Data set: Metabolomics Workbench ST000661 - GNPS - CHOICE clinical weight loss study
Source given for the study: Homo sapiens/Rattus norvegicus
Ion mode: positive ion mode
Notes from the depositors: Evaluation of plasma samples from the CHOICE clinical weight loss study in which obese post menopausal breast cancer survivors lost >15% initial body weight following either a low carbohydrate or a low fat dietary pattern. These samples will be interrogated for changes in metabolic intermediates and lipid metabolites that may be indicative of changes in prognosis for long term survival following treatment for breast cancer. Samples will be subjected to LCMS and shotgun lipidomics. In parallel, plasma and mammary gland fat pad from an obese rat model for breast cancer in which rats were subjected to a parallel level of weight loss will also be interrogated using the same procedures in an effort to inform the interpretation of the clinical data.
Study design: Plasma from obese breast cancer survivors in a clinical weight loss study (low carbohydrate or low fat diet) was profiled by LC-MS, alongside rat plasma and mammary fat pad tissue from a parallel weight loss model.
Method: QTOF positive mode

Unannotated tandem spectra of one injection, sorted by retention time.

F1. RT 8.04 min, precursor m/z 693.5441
693.5438 | 100
633.4719 | 13
321.2076 | 10
59.0637 | 7
577.5159 | 6
411.3095 | 6
315.2794 | 4
339.2206 | 3
315.2108 | 1
59.0740 | 1
495.4104 | 1
437.3272 | 1
409.2523 | 1

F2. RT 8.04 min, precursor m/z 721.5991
721.5925 | 100
507.3991 | 32
423.3064 | 21
467.4056 | 21
661.5020 | 21
580.5316 | 20
561.3780 | 18
439.3434 | 17
703.4825 | 15
339.2906 | 14
465.3594 | 11
322.2155 | 9
602.5176 | 9
184.0701 | 9

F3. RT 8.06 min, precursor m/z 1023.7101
791.5775 | 100
805.5946 | 93
739.5460 | 47
785.5522 | 21
970.7392 | 17
578.5214 | 15
799.5684 | 14
604.5367 | 12
606.5507 | 12
577.5198 | 10
605.5419 | 9
905.6530 | 9
847.6437 | 8
623.4984 | 8

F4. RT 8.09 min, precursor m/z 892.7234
892.7218 | 100
547.4723 | 24
613.4815 | 16
841.6906 | 11
561.4514 | 8
717.5649 | 8
491.3722 | 3
629.4792 | 3
439.3430 | 2
823.6800 | 2
857.6862 | 2
489.3591 | 2
727.5884 | 2
577.4456 | 2

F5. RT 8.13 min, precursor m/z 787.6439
787.6429 | 100
615.4977 | 25
493.4245 | 20
505.3885 | 13
769.6329 | 13
184.0728 | 7
277.2161 | 6
531.4040 | 6
587.4651 | 4
589.4832 | 3
559.4352 | 3
533.4194 | 2
561.4510 | 2
687.5583 | 2

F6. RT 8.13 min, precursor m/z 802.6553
503.3726 | 100
505.3888 | 90
785.6270 | 76
184.0731 | 54
529.3886 | 42
601.5195 | 28
575.5037 | 21
767.6191 | 7
185.0759 | 6
546.3842 | 4
522.3859 | 4

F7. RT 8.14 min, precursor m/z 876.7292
876.7227 | 100
841.6878 | 18
547.4725 | 16
613.4819 | 15
561.4500 | 9
823.6806 | 8
717.5657 | 6
858.7103 | 3
859.6977 | 3
489.3552 | 3
277.2140 | 2
439.3450 | 2
741.5995 | 2
559.4375 | 2

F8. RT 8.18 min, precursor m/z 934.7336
934.7345 | 100
573.4873 | 12
549.4868 | 11
491.3724 | 6
575.5034 | 4
465.3577 | 4
503.3740 | 4
477.3545 | 2
865.6878 | 2
537.3780 | 2
523.4732 | 2
517.3875 | 2
655.4930 | 1
883.7022 | 1

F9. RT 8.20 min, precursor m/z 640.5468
605.5403 | 100
622.6147 | 27
640.5480 | 21
341.3021 | 15
340.2900 | 12
342.3090 | 11
343.3145 | 11
381.3017 | 11
535.4709 | 11
339.2835 | 10
367.2827 | 8
341.2680 | 7
369.2993 | 7
563.4996 | 7

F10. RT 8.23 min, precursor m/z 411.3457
411.3467 | 100
217.0193 | 23
183.1752 | 7
109.1024 | 5
95.0880 | 4
81.0713 | 3
155.1442 | 3
155.1069 | 3
85.1032 | 3
71.0885 | 3
57.0732 | 2
67.0585 | 2
123.1195 | 1
83.0866 | 1

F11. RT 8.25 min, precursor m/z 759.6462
503.3747 | 100
477.3567 | 57
184.0736 | 43
407.3159 | 43
599.5019 | 25
577.5205 | 24
339.2917 | 13
481.4248 | 12
713.5347 | 12
261.2231 | 11
545.4561 | 10
531.4009 | 10
741.6047 | 9
313.2838 | 9

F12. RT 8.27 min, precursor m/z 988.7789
988.7787 | 100
603.5322 | 21
919.7371 | 15
601.5187 | 14
937.7455 | 10
655.4936 | 8
602.5233 | 8
575.5043 | 6
657.5076 | 6
877.7224 | 5
577.5197 | 3
953.7442 | 3
865.7222 | 3
681.5087 | 2

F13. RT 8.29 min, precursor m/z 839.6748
839.6778 | 100
821.6652 | 15
613.4809 | 10
545.4543 | 6
559.4336 | 6
780.6160 | 4
739.5859 | 2
611.4661 | 2
656.6274 | 2
277.2164 | 2
561.4499 | 1
557.4528 | 1
595.4730 | 1
793.5951 | 1

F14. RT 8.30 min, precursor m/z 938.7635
938.7585 | 100
577.5182 | 22
869.7201 | 22
613.4803 | 7
920.7414 | 7
853.7264 | 5
587.4668 | 4
491.3722 | 4
631.4897 | 4
517.3865 | 3
275.2007 | 3
851.7083 | 2
887.7281 | 2
493.3878 | 2

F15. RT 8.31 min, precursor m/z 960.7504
960.7496 | 100
575.5034 | 37
599.5027 | 28
491.3732 | 24
601.5184 | 15
551.3934 | 8
537.3773 | 8
891.7080 | 6
337.2740 | 6
531.4040 | 6
533.4179 | 6
653.4753 | 5
909.7151 | 5
543.4039 | 4

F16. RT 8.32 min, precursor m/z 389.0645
195.0360 | 100
116.9687 | 34
371.0536 | 17
389.0660 | 5
134.9787 | 5

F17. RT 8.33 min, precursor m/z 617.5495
262.2531 | 100
263.2566 | 86
599.5942 | 34
582.5439 | 17
280.2643 | 15
281.2678 | 12
250.2544 | 9
251.2561 | 8
587.5910 | 4
315.2795 | 4

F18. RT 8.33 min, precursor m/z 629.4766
629.4788 | 100
524.4753 | 40
356.2888 | 40
355.2849 | 36
384.3195 | 22
383.3153 | 15
293.2115 | 12
552.5047 | 10
523.4720 | 7
328.2574 | 2
412.3513 | 2

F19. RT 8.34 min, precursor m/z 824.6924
824.6906 | 100
493.4256 | 14
495.4400 | 13
773.6652 | 11
561.4517 | 8
589.4821 | 8
533.4182 | 7
601.5184 | 7
789.6605 | 6
491.4110 | 5
617.5182 | 4
521.4537 | 4
545.4555 | 4
573.4876 | 4

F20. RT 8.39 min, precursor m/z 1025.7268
1025.7280 | 100
793.5949 | 22
807.6099 | 22
741.5609 | 13
801.5805 | 4
787.5682 | 4
835.6238 | 2
859.5869 | 2
853.6204 | 1
865.6212 | 1
849.6581 | 1
836.6169 | 1
743.5776 | 1
767.5818 | 1

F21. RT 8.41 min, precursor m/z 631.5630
264.2694 | 100
265.2727 | 78
613.6096 | 35
282.2798 | 16
283.2821 | 13
252.2689 | 10
601.6110 | 9
253.2722 | 8

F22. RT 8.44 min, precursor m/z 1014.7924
1014.7958 | 100
601.5181 | 19
945.7518 | 12
681.5078 | 10
683.5217 | 9
963.7628 | 8
603.5308 | 5
903.7386 | 4
891.7454 | 3
979.7597 | 2
602.5241 | 2
345.2435 | 2
327.2324 | 2
663.4991 | 2

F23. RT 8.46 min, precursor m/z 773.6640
773.6580 | 100
495.4393 | 28
517.4245 | 26
573.4866 | 21
261.2212 | 17
755.6532 | 13
545.4557 | 12
243.2110 | 4
317.2471 | 4
601.5183 | 3
489.3924 | 2
491.3681 | 2
313.2755 | 2
257.2119 | 1

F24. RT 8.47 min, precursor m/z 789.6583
789.6574 | 100
495.4402 | 67
589.4818 | 55
533.4194 | 49
561.4507 | 25
277.2167 | 20
771.6485 | 19
617.5123 | 9
505.3874 | 8
259.2056 | 4
665.5374 | 3

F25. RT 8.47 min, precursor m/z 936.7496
936.7485 | 100
575.5034 | 69
503.3738 | 34
491.3739 | 25
467.3740 | 24
479.3739 | 22
517.3890 | 12
493.3894 | 10
551.5036 | 8
505.3889 | 8
313.2746 | 7
529.3890 | 6
933.7744 | 5
537.3780 | 5

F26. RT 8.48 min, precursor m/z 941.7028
941.7069 | 100
781.5943 | 53
795.6101 | 19
769.5950 | 19
829.6151 | 18
815.5971 | 5
575.5022 | 4

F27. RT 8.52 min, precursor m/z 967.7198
967.7226 | 100
807.6103 | 60
821.6255 | 21
855.6313 | 13
795.6097 | 12
879.6267 | 4
841.6154 | 3

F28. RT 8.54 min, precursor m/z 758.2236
758.2188 | 100
281.0504 | 24
503.1048 | 16
341.0174 | 12
429.0884 | 11
355.0693 | 8
415.0373 | 6
221.0842 | 3
147.0666 | 3
326.9629 | 3
207.0299 | 2
267.0014 | 1
295.1076 | 1
299.0643 | 1

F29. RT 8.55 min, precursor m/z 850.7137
850.7075 | 100
521.4559 | 85
799.6794 | 43
615.4964 | 41
815.6737 | 35
533.4187 | 28
605.4747 | 19
577.4441 | 18
797.6637 | 16
559.4341 | 15
832.6980 | 13
599.5027 | 13
277.2163 | 13
523.4715 | 12

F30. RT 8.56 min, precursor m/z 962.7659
962.7634 | 100
601.5178 | 65
491.3725 | 29
493.3881 | 29
577.5172 | 27
503.3724 | 17
505.3880 | 15
537.3777 | 8
339.2899 | 7
539.3928 | 7
551.3933 | 7
517.3881 | 7
553.4088 | 6
836.6607 | 6

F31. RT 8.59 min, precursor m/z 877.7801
826.6992 | 100
548.4751 | 89
614.4861 | 81
842.6941 | 60
547.4720 | 55
562.4548 | 47
824.6837 | 38
613.4824 | 34
598.4908 | 30
561.4514 | 26
859.7209 | 26
742.6052 | 20
546.4604 | 18
277.2171 | 15

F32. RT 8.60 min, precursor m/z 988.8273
603.5345 | 100
601.5199 | 25
577.5196 | 25
919.7382 | 22
655.4935 | 20
937.7505 | 14
602.5232 | 13
877.7283 | 10
575.5031 | 10
339.2906 | 10
517.3881 | 8
865.7273 | 8
953.7399 | 7
627.5353 | 7

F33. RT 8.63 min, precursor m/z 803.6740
803.6739 | 100
509.4552 | 31
561.4518 | 18
575.4653 | 17
547.4307 | 12
785.6619 | 11
277.2168 | 9
589.4812 | 8
533.4203 | 5
603.4956 | 4
574.4897 | 4
786.6327 | 4
521.3792 | 3
505.3924 | 3

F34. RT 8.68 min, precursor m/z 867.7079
867.7056 | 100
849.6948 | 23
613.4814 | 21
573.4860 | 13
587.4662 | 11
611.4663 | 5
767.6162 | 4
277.2163 | 3
589.4808 | 2
727.5789 | 2
595.4684 | 2
864.9503 | 2
557.4545 | 2
539.4424 | 1

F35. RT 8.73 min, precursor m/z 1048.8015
1048.8048 | 100
603.5344 | 11
599.5004 | 10
613.4791 | 9
877.7252 | 9
597.4850 | 9
893.7212 | 3
605.5526 | 3
465.3569 | 3
337.2728 | 3
882.6656 | 3
875.7102 | 3
601.5175 | 3
277.2163 | 2

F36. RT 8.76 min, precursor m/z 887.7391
887.7333 | 100
852.7139 | 30
577.5184 | 19
631.4932 | 17
869.7191 | 13
605.4754 | 9
875.7148 | 7
293.2111 | 4
531.4050 | 3
589.4810 | 3
600.5027 | 3
613.4749 | 3
598.4889 | 3
870.7197 | 3

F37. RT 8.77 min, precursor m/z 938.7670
938.7635 | 100
577.5186 | 67
493.3892 | 33
467.3734 | 28
505.3886 | 24
479.3731 | 14
539.3942 | 11
519.4038 | 7
513.3776 | 7
553.4095 | 7
313.2742 | 6
527.3928 | 6
812.6599 | 5
339.2899 | 5

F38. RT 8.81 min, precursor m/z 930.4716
895.7308 | 100
878.7312 | 92
879.7349 | 88
614.4847 | 88
894.7282 | 81
600.5063 | 57
599.5018 | 45
615.4902 | 40
613.4834 | 38
876.7150 | 36
601.5144 | 35
877.7224 | 34
598.4872 | 30
912.7587 | 28

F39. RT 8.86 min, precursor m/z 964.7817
964.7793 | 100
603.5342 | 57
493.3886 | 37
539.3937 | 11
553.4088 | 10
505.3890 | 9
491.3734 | 8
503.3725 | 8
579.5319 | 7
339.2897 | 7
495.4044 | 7
507.4040 | 6
577.5181 | 6
838.6735 | 5

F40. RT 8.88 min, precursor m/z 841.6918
841.6934 | 100
613.4825 | 50
561.4506 | 27
547.4707 | 25
277.2156 | 15
585.4514 | 3
549.4881 | 3
827.7141 | 2

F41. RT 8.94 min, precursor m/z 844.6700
550.4894 | 100
616.5001 | 87
826.6994 | 70
549.4872 | 69
588.4723 | 64
562.4545 | 38
195.0363 | 38
615.4951 | 35
827.7090 | 34
590.4849 | 33
587.4688 | 26
589.4806 | 21
561.4495 | 18
277.2164 | 17

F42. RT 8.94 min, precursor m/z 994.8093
994.8049 | 100
575.4999 | 24
613.4808 | 15
597.4847 | 14
853.7229 | 14
573.4839 | 12
589.4792 | 12
934.7421 | 10
834.6294 | 7
277.2176 | 5
577.5186 | 5
848.6429 | 4
313.2747 | 4
835.7191 | 4

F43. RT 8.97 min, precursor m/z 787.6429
787.6389 | 100
531.4026 | 81
507.4020 | 23
575.5040 | 21
769.6317 | 17
184.0739 | 9
513.3958 | 4

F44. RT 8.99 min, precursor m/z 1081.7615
195.0358 | 100
1081.7573 | 97
1063.7559 | 24
116.9690 | 8

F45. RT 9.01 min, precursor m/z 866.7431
866.7391 | 100
537.4868 | 56
575.4660 | 32
589.4804 | 31
831.7076 | 16
815.7134 | 15
848.7301 | 10
559.4714 | 9
573.4882 | 9
813.6931 | 7
277.2163 | 7
261.2205 | 5
797.7012 | 4
561.4555 | 4

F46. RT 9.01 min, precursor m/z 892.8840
563.5028 | 100
615.4973 | 60
841.7266 | 54
857.7227 | 51
575.4665 | 45
599.5025 | 22
874.7465 | 21
839.7109 | 21
559.4714 | 18
601.4822 | 16
277.2163 | 16
589.4800 | 14
261.2216 | 9
757.6324 | 8

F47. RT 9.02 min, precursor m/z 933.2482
881.7502 | 100
897.7444 | 83
603.5261 | 56
615.4912 | 50
602.5217 | 45
879.7354 | 40
614.4852 | 33
617.5045 | 31
601.5147 | 29
616.5001 | 28
914.7719 | 22
599.4961 | 20
613.4803 | 15
598.4909 | 13

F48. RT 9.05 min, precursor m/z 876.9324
841.7256 | 100
523.4716 | 68
575.5007 | 25
859.7245 | 23
585.4814 | 20
825.6928 | 18
599.5060 | 18
561.4835 | 17
547.4714 | 17
563.5030 | 15
603.4684 | 14
613.4814 | 14
549.4850 | 12
559.4738 | 11

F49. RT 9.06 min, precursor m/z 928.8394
893.7221 | 100
877.7281 | 97
613.4819 | 85
599.5026 | 57
575.5034 | 57
601.5182 | 41
875.7118 | 36
910.7479 | 28
597.4869 | 27
631.4921 | 26
629.4775 | 24
793.6343 | 14
911.7297 | 12
337.2746 | 9

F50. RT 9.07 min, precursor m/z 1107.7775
1107.7776 | 100
195.0360 | 87
1089.7717 | 25
116.9687 | 7
811.6376 | 6
825.6533 | 4

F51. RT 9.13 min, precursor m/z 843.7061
843.7066 | 100
615.4973 | 42
549.4863 | 38
561.4503 | 28
277.2166 | 24
587.4664 | 24
589.4812 | 19
825.6994 | 4
719.5808 | 2
547.4688 | 2

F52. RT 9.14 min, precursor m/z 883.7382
591.4888 | 100
553.5085 | 86
865.7378 | 74
592.4918 | 74
590.4837 | 63
613.4805 | 55
552.5060 | 53
832.7390 | 52
554.5110 | 49
848.7332 | 48
551.5032 | 44
589.4844 | 39
573.4859 | 36
589.5155 | 33

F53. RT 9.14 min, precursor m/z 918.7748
918.7697 | 100
589.5185 | 45
867.7440 | 42
883.7387 | 40
613.4819 | 31
603.5002 | 20
865.7257 | 14
900.7617 | 12
597.4871 | 10
601.4844 | 7
587.5029 | 6
615.4976 | 6
277.2170 | 5
783.6501 | 4

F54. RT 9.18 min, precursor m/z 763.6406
507.4009 | 100
519.4410 | 41
551.5046 | 34
439.3762 | 23
547.4678 | 16
491.4046 | 14
746.6298 | 9
184.0718 | 8
535.4445 | 6
493.4249 | 5
717.5538 | 5

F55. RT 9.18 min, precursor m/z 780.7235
780.7211 | 100
262.2513 | 19
577.5197 | 17
500.4816 | 16
507.4010 | 8
264.2693 | 8
549.4827 | 7
523.4741 | 6
763.6284 | 3
502.4986 | 3
551.5079 | 2
280.2631 | 2
551.4883 | 2
389.3008 | 2

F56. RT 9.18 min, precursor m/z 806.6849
806.6837 | 100
533.4183 | 79
547.4678 | 65
507.4012 | 51
577.5166 | 48
575.5045 | 31
789.6612 | 13
508.4047 | 5
535.4393 | 4

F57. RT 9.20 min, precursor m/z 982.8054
982.8065 | 100
931.7725 | 29
947.7681 | 27
601.5167 | 17
665.5104 | 15
929.7581 | 11
653.5476 | 10
964.7903 | 9
615.4946 | 8
649.5167 | 8
847.6719 | 5
651.5310 | 5
667.5264 | 5
599.4997 | 3

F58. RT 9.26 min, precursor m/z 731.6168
731.6176 | 100
475.3805 | 15
713.6052 | 13
401.3417 | 7
264.2694 | 6
503.4991 | 6
265.2744 | 5
313.2772 | 5
383.3271 | 3
671.4728 | 2
502.4991 | 2
613.4833 | 2
333.1673 | 1
419.3554 | 1

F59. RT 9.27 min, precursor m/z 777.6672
777.6612 | 100
465.3958 | 43
463.3802 | 28
573.4852 | 24
601.5203 | 23
491.4086 | 18
494.3948 | 17
493.3834 | 16
495.3931 | 15
545.4598 | 10
605.5338 | 9
521.4297 | 9
565.5208 | 8
604.5361 | 8

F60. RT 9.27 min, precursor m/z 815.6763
815.6832 | 100
533.4188 | 50
531.4043 | 38
603.5339 | 25
535.4355 | 16
797.6663 | 15
184.0735 | 9
493.4173 | 4
798.6584 | 3
492.4147 | 3
494.4178 | 2

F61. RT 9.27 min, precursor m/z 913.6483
896.7414 | 100
616.5012 | 88
615.4984 | 49
600.5063 | 45
614.4838 | 39
599.5019 | 23
602.5222 | 23
878.7285 | 21
613.4822 | 20
895.7317 | 13
601.5182 | 12
277.2165 | 10
598.4919 | 8

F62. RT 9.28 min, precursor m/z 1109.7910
195.0368 | 100
1109.7914 | 91
603.5325 | 48
615.4955 | 32
599.5016 | 28
1091.7842 | 28
881.7603 | 24
613.4828 | 18
601.5196 | 16
597.4880 | 15
617.5095 | 14
863.7504 | 12
277.2164 | 9
339.2897 | 9

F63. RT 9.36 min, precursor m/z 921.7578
921.7634 | 100
592.5372 | 21
886.7580 | 17
870.7609 | 16
616.5012 | 13
591.5333 | 11
604.5010 | 10
615.4968 | 8
603.5056 | 8
903.7780 | 8
868.7442 | 7
600.5053 | 4
277.2163 | 4
639.4967 | 3

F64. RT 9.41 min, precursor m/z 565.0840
371.0557 | 100
195.0365 | 33
329.0088 | 14
565.0828 | 7
310.9989 | 7
116.9690 | 5
268.9494 | 4

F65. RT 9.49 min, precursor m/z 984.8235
984.8205 | 100
603.5336 | 32
933.7871 | 26
949.7835 | 20
667.5278 | 12
931.7743 | 10
966.8110 | 9
665.5124 | 6
651.5320 | 5
649.5190 | 4
669.5400 | 3
653.5532 | 3
849.6978 | 3
329.2479 | 2

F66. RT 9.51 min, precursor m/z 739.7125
466.3977 | 100
578.5219 | 88
440.3816 | 73
550.4905 | 63
465.3942 | 61
439.3782 | 50
494.4279 | 46
522.4594 | 36
577.5189 | 23
493.4252 | 23
549.4872 | 20
468.4128 | 19
552.5050 | 14
521.4554 | 14

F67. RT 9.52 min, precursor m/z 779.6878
575.5007 | 100
467.4080 | 97
547.4711 | 97
519.4384 | 93
491.4087 | 85
779.6779 | 61
465.3917 | 44
493.4247 | 28
603.5330 | 22
263.2386 | 17
521.4529 | 17
183.1748 | 12
211.2064 | 11
549.4873 | 10

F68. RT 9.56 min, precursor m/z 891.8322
618.5173 | 100
578.5228 | 57
617.5140 | 49
592.5013 | 47
874.7570 | 43
577.5183 | 32
591.4970 | 27
576.5062 | 18
594.5172 | 15
575.5017 | 10
593.5138 | 9
279.2314 | 4

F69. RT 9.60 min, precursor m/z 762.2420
563.4980 | 100
453.3933 | 99
493.4153 | 70
507.4374 | 52
184.0758 | 41
549.4885 | 20
535.4671 | 20
481.4277 | 13
479.4072 | 6
265.2750 | 5

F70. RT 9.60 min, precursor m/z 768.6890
768.6880 | 100
627.5350 | 41
578.5170 | 20
495.4174 | 17
579.5222 | 16
494.4194 | 14
470.4185 | 12
493.4187 | 12
469.4169 | 12
467.3972 | 10
492.4146 | 8
577.5038 | 7
606.5336 | 6
468.4111 | 5

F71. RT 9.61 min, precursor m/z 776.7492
758.7370 | 100
264.2684 | 34
502.4982 | 24
479.4101 | 15
776.7451 | 15
491.4097 | 8
587.5026 | 7
601.5159 | 4
477.3936 | 4
519.4404 | 4

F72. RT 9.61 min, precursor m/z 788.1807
264.2689 | 100
502.4971 | 50
265.2726 | 23
262.2540 | 19
491.4133 | 17
184.0746 | 15
280.2655 | 13
266.2763 | 12
503.5096 | 10
601.5128 | 8
784.7571 | 7
282.2827 | 7
504.5125 | 6
786.1823 | 5

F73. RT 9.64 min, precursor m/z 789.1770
481.4245 | 100
519.4434 | 92
491.4073 | 90
561.4924 | 85
547.4774 | 49
493.4179 | 46
522.5237 | 40
589.5395 | 38
599.5042 | 33
467.4039 | 27
505.4331 | 18
589.5146 | 15
533.4485 | 14
507.4410 | 14

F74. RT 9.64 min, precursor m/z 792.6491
603.5261 | 100
494.4290 | 91
493.4200 | 89
495.4329 | 81
492.4129 | 70
602.5219 | 58
519.4331 | 44
577.5090 | 42
518.4282 | 36
575.4966 | 35
775.6725 | 32
491.4089 | 31
576.5058 | 29
574.4899 | 20

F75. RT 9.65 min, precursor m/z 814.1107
519.4456 | 100
262.2502 | 61
505.4251 | 55
531.5231 | 40
796.6609 | 40
264.2680 | 37
599.5156 | 34
264.2900 | 34
467.4042 | 34
441.3709 | 29
502.4781 | 24
263.2494 | 23
184.0698 | 21
797.6486 | 20

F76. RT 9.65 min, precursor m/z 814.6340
467.4082 | 100
541.4255 | 31
625.5157 | 30
797.6633 | 22
517.4250 | 20
575.5018 | 18
519.4424 | 15
597.4879 | 13
599.5026 | 12
313.2534 | 11
493.4268 | 7
547.4711 | 6
295.2409 | 6

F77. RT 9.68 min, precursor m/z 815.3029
519.4400 | 100
599.5045 | 71
621.0421 | 64
603.0314 | 58
799.6742 | 42
797.0597 | 36
427.0136 | 29
781.6736 | 20
797.6860 | 19
625.5132 | 17
519.4720 | 16
467.4086 | 15
483.4329 | 14
601.5202 | 12

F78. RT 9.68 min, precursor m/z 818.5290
520.4442 | 100
521.4475 | 74
601.5104 | 65
600.5068 | 57
519.4401 | 48
801.6876 | 42
599.5029 | 18
800.6831 | 14
518.4276 | 10
602.5212 | 8
603.5248 | 7
522.4585 | 6
523.4629 | 4
517.4229 | 4

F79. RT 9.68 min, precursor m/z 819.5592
521.4473 | 100
520.4432 | 71
601.5087 | 65
522.4506 | 54
602.5116 | 52
802.6888 | 44
519.4370 | 31
600.5076 | 30
801.6889 | 16
599.5026 | 8
518.4290 | 7
603.5261 | 7
604.5255 | 5
523.4642 | 5

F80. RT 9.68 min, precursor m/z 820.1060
521.4464 | 100
522.4496 | 77
602.5112 | 75
520.4430 | 67
601.5098 | 63
802.6904 | 57
519.4382 | 25
600.5062 | 21
603.5247 | 9
604.5250 | 8
784.6786 | 6
518.4303 | 6
523.4610 | 6
573.4806 | 5

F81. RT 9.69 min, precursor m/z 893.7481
620.5333 | 100
578.5228 | 59
594.5172 | 50
619.5287 | 49
876.7349 | 31
577.5195 | 30
593.5128 | 29
598.4911 | 21
596.4750 | 16
597.4873 | 10
600.5049 | 10
592.5011 | 8
595.4712 | 8
579.5257 | 6

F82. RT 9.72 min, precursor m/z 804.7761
507.4413 | 100
601.5194 | 75
505.4256 | 65
587.5032 | 32
519.4412 | 28
545.4570 | 20
561.4879 | 20
533.4568 | 18
787.6804 | 17
573.4874 | 16
547.4719 | 13
559.4722 | 13
575.5016 | 6
263.2375 | 6

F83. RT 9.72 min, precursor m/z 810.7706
551.5029 | 100
810.7651 | 53
507.4390 | 15
184.0737 | 14
264.2694 | 13
601.5180 | 10
505.4251 | 9
530.5290 | 9
262.2541 | 6
523.4709 | 6
587.5013 | 6
528.5177 | 5

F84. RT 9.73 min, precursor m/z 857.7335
857.7391 | 100
545.4539 | 50
599.4995 | 47
597.4817 | 38
547.4703 | 32
571.4700 | 11
573.4837 | 11
825.7045 | 7
263.2372 | 7
519.4391 | 7
601.5150 | 6
625.5145 | 6
261.2213 | 5
543.4371 | 5

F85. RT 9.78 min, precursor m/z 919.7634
919.7670 | 100
620.5324 | 40
598.4913 | 27
619.5289 | 22
902.7322 | 19
618.5165 | 17
604.5380 | 17
597.4877 | 17
622.4915 | 11
617.5132 | 10
603.5344 | 10
600.5055 | 10
624.5062 | 10
606.5535 | 7

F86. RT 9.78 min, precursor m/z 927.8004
927.7983 | 100
615.4979 | 19
633.5812 | 18
645.5426 | 12
909.7878 | 11
643.5276 | 5
617.5156 | 4
277.2176 | 3
597.4896 | 2
620.5338 | 2
603.5369 | 1
787.6866 | 1
631.5675 | 1
671.5544 | 1

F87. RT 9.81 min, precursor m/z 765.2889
493.4243 | 100
467.4104 | 79
577.5190 | 40
521.4509 | 25
468.4154 | 19
577.4909 | 16
549.4930 | 16
491.4088 | 15
467.4260 | 14
577.5387 | 11
551.5034 | 10
519.4460 | 10
491.4193 | 10

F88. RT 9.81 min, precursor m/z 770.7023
770.7043 | 100
496.4369 | 21
495.4330 | 20
581.5276 | 16
580.5322 | 16
470.4183 | 14
469.4155 | 13
497.4379 | 13
579.5270 | 10
468.4139 | 9
552.5026 | 9
524.4746 | 8
553.5029 | 7
471.4241 | 7

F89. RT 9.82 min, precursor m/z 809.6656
809.6631 | 100
807.0287 | 2
184.0706 | 2
59.0626 | 1
282.1376 | 1
60.0873 | 1

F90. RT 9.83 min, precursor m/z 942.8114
942.8064 | 100
603.5326 | 24
601.5164 | 16
925.7827 | 13
629.5485 | 9
571.4719 | 9
599.4989 | 7
643.5278 | 7
615.4990 | 7
627.5365 | 6
573.4901 | 6
597.4831 | 6
907.7650 | 6
645.5447 | 5

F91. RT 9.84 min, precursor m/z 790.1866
264.2661 | 100
265.2693 | 99
266.2854 | 76
495.4341 | 76
491.3986 | 69
184.0766 | 63
545.4941 | 58
531.5250 | 43
493.4214 | 41
492.4107 | 41
605.5570 | 23
